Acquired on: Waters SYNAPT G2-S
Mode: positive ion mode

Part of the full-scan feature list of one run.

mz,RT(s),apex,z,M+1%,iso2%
113.091,8,6.3e2,-,-,-
293.108,9,6.0e2,-,-,-
137.094,13,7.4e2,-,-,-
614.445,13,6.4e2,-,-,-
196.156,14,1.3e3,-,-,-
243.134,15,6.4e2,-,-,-
232.155,15,4.8e2,-,-,-
156.149,16,7.2e2,-,-,-
157.108,16,6.0e2,-,-,-
142.134,16,4.7e2,-,-,-
451.173,16,4.3e2,-,-,-
249.184,17,5.6e2,-,-,-
191.917,19,1.2e3,-,-,-
307.096,20,8.3e3,1,21,-
226.872,20,6.6e3,-,-,-
254.868,20,5.9e3,-,-,-
399.122,20,5.7e3,1,25,-
225.865,20,5.6e3,-,-,-
106.005,20,4.9e3,-,-,-
108.962,20,4.6e3,-,-,-
441.801,20,4.2e3,1,36,-
180.868,20,3.9e3,-,-,-
272.878,20,3.3e3,-,-,-
398.843,20,3.2e3,-,-,-
93.975,20,3.2e3,-,-,-
112.967,20,3.0e3,-,-,-
221.894,20,2.8e3,-,-,-
267.898,20,2.6e3,-,-,-
96.938,20,2.4e3,-,-,-
182.962,20,2.2e3,-,-,-
147.031,20,2.1e3,-,-,-
482.827,20,2.1e3,-,-,-
197.893,20,2.1e3,-,-,-
215.070,20,2.0e3,-,-,-
291.101,20,2.0e3,-,-,-
295.895,20,2.0e3,-,-,-
266.891,20,1.8e3,-,-,-
301.860,20,1.8e3,-,-,-
84.938,20,1.8e3,-,-,-
426.838,20,1.7e3,-,-,-
385.812,20,1.7e3,-,-,-
254.891,20,1.5e3,-,-,-
255.867,20,1.5e3,-,-,-
141.935,20,1.4e3,-,-,-
300.873,20,1.4e3,-,-,-
207.901,20,1.2e3,-,-,-
386.812,20,1.2e3,-,-,-
232.890,20,1.1e3,-,-,-
298.877,20,1.1e3,-,-,-
178.991,20,1.1e3,-,-,-
137.886,20,1.0e3,-,-,-
181.868,20,8.6e2,-,-,-
338.799,20,7.3e2,-,-,-
230.890,22,1.3e4,-,-,-
137.964,22,9.1e3,-,-,-
245.865,22,5.3e3,-,-,-
172.862,22,4.6e3,-,-,-
318.792,22,4.4e3,-,-,-
109.969,22,4.2e3,-,-,-
186.900,22,3.8e3,-,-,-
208.912,22,3.6e3,-,-,-
213.865,22,3.3e3,-,-,-
383.127,22,3.3e3,-,-,-
244.867,22,3.1e3,-,-,-
125.964,22,3.0e3,-,-,-
427.116,22,2.9e3,-,-,-
229.893,22,2.8e3,-,-,-
229.141,22,2.6e3,-,-,-
220.864,22,2.6e3,-,-,-
156.890,22,2.6e3,-,-,-
213.888,22,2.3e3,-,-,-
158.096,22,2.3e3,-,-,-
302.819,22,2.1e3,-,-,-
241.884,22,2.1e3,-,-,-
96.972,22,2.0e3,-,-,-
141.983,22,2.0e3,-,-,-
258.886,22,2.0e3,-,-,-
227.873,22,1.9e3,-,-,-
194.936,22,1.9e3,-,-,-
95.953,22,1.8e3,-,-,-
71.940,22,1.7e3,-,-,-
210.907,22,1.7e3,-,-,-
326.797,22,1.6e3,-,-,-
138.972,22,1.6e3,-,-,-
317.796,22,1.5e3,-,-,-
313.905,22,1.4e3,-,-,-
197.870,22,1.4e3,-,-,-
206.916,22,1.1e3,-,-,-
164.873,22,9.5e2,-,-,-
164.904,22,9.0e2,-,-,-
260.834,22,8.9e2,-,-,-
241.068,22,8.8e2,-,-,-
292.865,22,8.7e2,-,-,-
204.890,22,7.5e2,-,-,-
323.160,23,1.1e5,1,17,3
113.964,23,5.3e4,1,6,4
291.133,23,5.0e4,1,19,-
246.862,23,2.1e4,1,12,15
361.115,23,1.8e4,1,22,11
72.937,23,1.6e4,-,-,-
